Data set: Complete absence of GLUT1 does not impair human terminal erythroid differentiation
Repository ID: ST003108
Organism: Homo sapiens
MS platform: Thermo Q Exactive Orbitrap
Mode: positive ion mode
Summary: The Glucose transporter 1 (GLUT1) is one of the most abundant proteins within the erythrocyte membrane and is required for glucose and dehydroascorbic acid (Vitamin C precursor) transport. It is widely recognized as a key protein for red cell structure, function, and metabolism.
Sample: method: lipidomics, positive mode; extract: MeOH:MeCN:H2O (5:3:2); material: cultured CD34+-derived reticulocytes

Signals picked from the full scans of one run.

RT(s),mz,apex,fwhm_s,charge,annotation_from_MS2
184,809.6510,7.2e6,5,-,
184,820.6177,6.4e6,7,1,
184,794.5671,4.2e6,9,1,
184,1235.8420,3.4e6,4,1,
184,744.5521,2.5e6,4,1,
184,790.5341,1.4e6,5,-,
184,627.5329,1.1e6,5,-,
184,738.5413,9.1e5,4,-,
184,878.6708,9.0e5,7,1,
184,862.6296,6.8e5,6,-,PC 42:6; C50H88NO8P [M+H]+
184,429.3716,4.2e5,7,-,
184,758.6035,2.9e5,6,-,
185,746.6040,4.2e7,4,1,
185,776.5566,4.0e6,8,1,
185,804.6566,3.5e6,4,-,
185,771.6065,2.3e6,7,-,
185,828.6555,5.6e5,9,1,
185,808.6197,4.7e5,5,-,
185,802.6403,3.9e5,7,1,
185,847.6362,3.4e5,5,-,
186,796.6187,3.1e7,5,1,
186,772.6193,2.1e7,5,1,
186,822.6342,1.2e7,5,1,PC O-40:5; C48H88NO7P [M+H]+
186,854.6717,3.2e6,5,1,
186,830.6724,2.0e6,4,1,
186,702.5416,1.8e6,4,-,
186,835.6662,1.3e6,5,1,
186,880.6872,1.3e6,5,1,
186,449.3369,7.0e5,17,-,
186,820.5828,4.8e5,5,1,
186,896.6817,4.5e5,5,-,
186,550.6278,3.7e5,5,1,
186,844.6159,3.2e5,10,1,
187,752.5575,2.6e7,5,1,
187,788.6144,2.2e7,5,1,C44H87NO8P+
187,778.5727,9.1e6,5,1,
187,780.5887,6.2e6,8,-,
187,838.6292,4.3e6,6,1,
187,785.6515,3.6e6,5,1,SM 40:2;O2; C45H89N2O6P [M+H]+
187,728.5574,2.2e6,5,1,
187,846.6674,2.2e6,6,1,
187,774.5400,1.4e6,5,1,
187,864.6450,3.1e5,6,-,
187,611.5387,2.8e5,5,1,
187,519.3425,1.9e5,6,-,
189,811.6670,1.6e7,5,1,
189,796.5834,3.2e6,6,1,C45H83NO8P+
189,848.6493,1.7e6,5,1,
189,833.6490,8.3e5,5,1,
189,815.6293,4.6e5,8,-,
189,804.5873,4.4e5,6,1,C47H83NO7P+
189,800.5551,4.2e5,6,1,
189,140.9856,1.9e5,54,-,
190,721.5057,1.9e7,5,1,
190,663.4528,1.8e7,5,-,
190,837.6830,2.5e6,4,1,
190,874.6661,3.2e5,5,-,PC O-44:7; C52H92NO7P [M+H]+
191,824.6473,2.9e6,9,1,PC O-40:4; C48H90NO7P [M+H]+
191,781.5929,2.9e6,8,1,
191,775.6395,6.7e5,4,-,
191,802.5714,6.4e5,10,1,
191,260.1167,1.7e5,42,-,
192,813.6826,7.8e6,5,1,C47H94N2O6P+
192,850.6671,1.4e6,5,1,PC O-42:5; C50H92NO7P [M+H]+
192,835.6651,7.0e5,5,-,
192,730.5733,3.8e5,4,1,C41H81NO7P+
194,876.6834,6.6e5,5,1,
194,839.6960,5.4e5,8,1,SM 44:3;O2; C49H95N2O6P [M+H]+
195,203.1126,2.8e5,36,1,
195,219.0902,2.0e5,41,1,
198,878.6987,4.0e5,5,1,PC O-44:5; C52H96NO7P [M+H]+
207,699.5954,2.0e5,4,-,
209,399.1778,4.9e5,41,1,
211,381.1672,2.3e5,46,1,
213,441.2247,2.2e5,51,-,
220,796.7382,3.9e5,4,-,TG 46:0; C49H94O6 [M+NH4]+
221,810.7536,2.7e5,4,-,
223,824.7694,3.8e5,4,-,
228,478.3890,2.8e5,98,1,
229,183.1856,1.4e6,86,1,
229,149.0233,8.1e5,110,-,
229,155.1542,7.2e5,88,-,
229,284.2947,6.6e5,81,-,
229,141.1386,3.9e5,86,-,
229,198.2046,2.1e5,89,-,
230,479.3197,2.9e5,88,-,
233,197.2012,1.6e6,93,-,C12H25N2+
233,257.2667,2.0e5,80,-,
234,169.1699,7.9e5,85,-,
234,191.1066,7.4e5,85,-,
234,436.2334,2.5e5,80,-,C23H34NO7+
234,138.0913,1.7e5,108,-,C8H12NO+
237,436.2692,1.5e6,81,-,
238,376.2118,3.6e6,84,-,Bisphenol A (2;3-dihydroxypropyl) glycidyl ether; C21H26O5 [M+NH4]+
238,130.1591,5.7e5,97,-,C8H20N+
238,526.3164,3.0e5,81,-,C31H44NO6+
238,467.2621,1.8e5,86,1,
242,256.2633,1.2e6,80,-,C16H34NO+
244,209.1172,2.5e6,85,-,C12H17O3+
244,484.2693,1.2e6,81,-,C28H38NO6+
244,419.2426,4.4e5,84,-,
244,135.0805,4.1e5,82,-,C9H11O+
244,437.2727,4.0e5,82,1,
249,251.1641,3.8e5,86,-,C15H23O3+
250,485.2727,3.8e5,80,1,
250,210.1205,3.4e5,82,-,
250,448.2690,1.7e5,81,-,
251,394.2223,4.1e6,86,-,C21H28O6 [M+NH4]+
251,377.2151,8.4e5,82,1,
251,466.2588,5.7e5,86,-,C28H36NO5+
251,377.1964,4.2e5,86,-,
254,239.1060,1.7e5,17,-,
255,359.2047,6.6e5,94,-,
257,478.3163,9.6e5,88,-,
257,418.2223,2.9e5,85,-,C23H32NO6+
276,271.0505,1.7e5,61,-,
280,290.0815,3.1e5,61,-,
281,358.2012,2.7e6,94,-,Bisphenol A diglycidyl ether; C21H24O4 [M+NH4]+
281,418.2585,1.1e6,90,1,C24H36NO5+
281,247.0506,5.4e5,69,-,
281,167.1543,2.6e5,111,-,
284,395.2258,9.5e5,88,-,
285,146.1539,4.5e5,113,1,C8H20NO+
287,132.1383,4.0e6,107,1,C7H18NO+
287,263.2693,4.2e5,12,1,
287,224.0260,1.9e5,6,-,
288,249.2537,1.2e6,6,1,
288,235.2380,1.1e6,6,1,
288,199.9992,9.2e5,8,1,
288,200.0594,7.2e5,5,-,
288,219.0302,5.6e5,6,-,
288,219.0904,5.5e5,5,-,
288,181.0145,5.5e5,6,-,
288,203.1128,5.2e5,5,1,
288,261.1809,4.8e5,6,1,
288,140.9858,3.9e5,8,-,
288,178.0499,3.7e5,6,-,
288,184.0820,3.5e5,5,-,
288,197.0221,2.9e5,6,-,
288,204.9950,2.4e5,6,-,
288,260.1171,2.1e5,6,-,
288,263.1704,2.1e5,6,-,
288,160.0168,1.9e5,8,-,
288,244.1395,1.8e5,6,-,
288,216.0279,1.7e5,6,-,
288,181.0282,1.7e5,5,-,
289,198.2092,2.9e6,5,2,
289,199.0013,2.4e6,6,1,
289,139.9879,1.5e6,6,1,
289,256.2747,1.4e6,5,1,C15H34N3+
289,218.0323,8.4e5,6,1,
289,159.0189,7.7e5,6,-,
289,282.2904,4.8e5,5,-,C17H36N3+
289,161.0144,3.2e5,6,-,
289,184.1809,3.2e5,6,-,C10H22N3+
289,158.0111,2.9e5,6,-,
289,238.0613,2.5e5,6,-,
289,183.0100,2.3e5,6,-,
289,157.9747,2.2e5,6,-,
289,140.9957,2.1e5,6,-,
289,155.9954,2.1e5,6,-,
289,175.0013,2.0e5,5,-,
289,182.0222,1.7e5,6,-,
290,277.1759,3.8e6,4,1,C12H25N2O5+
290,395.4109,3.2e6,5,1,
290,146.1652,2.5e6,5,1,spermidine; C7H19N3 [M+H]+
290,227.2231,8.4e5,5,1,C12H27N4+
290,245.2337,6.6e5,5,-,N1-acetylspermine; C12H28N4O [M+H]+
290,158.1653,4.5e5,6,-,C8H20N3+
290,279.2544,3.0e5,5,-,
290,233.1497,2.7e5,5,-,
290,129.1388,2.0e5,5,-,C7H17N2+
290,431.3876,1.7e5,5,-,
292,140.1046,2.9e5,9,-,
292,154.1203,2.2e5,8,-,
292,164.9206,1.8e5,5,-,
